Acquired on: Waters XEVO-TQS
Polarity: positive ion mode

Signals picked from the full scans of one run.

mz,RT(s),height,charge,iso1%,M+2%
184.079,15,1.3e8,-,-,-
203.290,17,1.3e8,-,-,-
203.162,17,1.3e8,-,-,-
202.969,17,1.3e8,-,-,-
161.858,19,1.3e8,-,-,-
161.730,19,1.3e8,-,-,-
162.114,19,1.3e8,-,-,-
162.306,19,1.3e8,-,-,-
162.242,19,1.3e8,-,-,-
122.154,19,1.3e8,-,-,-
122.090,19,1.3e8,-,-,-
121.898,19,1.3e8,-,-,-
118.376,19,1.3e8,-,-,-
118.312,19,1.3e8,-,-,-
118.248,19,1.3e8,-,-,-
118.184,19,1.3e8,-,-,-
118.120,19,1.3e8,-,-,-
118.056,19,1.3e8,-,-,-
117.992,19,1.3e8,-,-,-
117.928,19,1.3e8,-,-,-
117.864,19,1.3e8,-,-,-
117.800,19,1.3e8,-,-,-
117.736,19,1.3e8,-,-,-
103.647,19,1.3e8,-,-,-
104.223,19,1.3e8,-,-,-
104.415,19,1.3e8,-,-,-
103.583,19,1.3e8,-,-,-
117.543,19,1.3e8,-,-,-
117.607,19,1.3e8,-,-,-
117.671,19,1.3e8,-,-,-
267.643,64,1.3e8,-,-,-
267.707,64,1.3e8,-,-,-
267.771,64,1.3e8,-,-,-
267.835,64,1.3e8,-,-,-
267.899,64,1.3e8,-,-,-
267.963,64,1.3e8,-,-,-
268.028,64,1.3e8,-,-,-
268.091,64,1.3e8,-,-,-
268.156,64,1.3e8,-,-,-
268.220,64,1.3e8,-,-,-
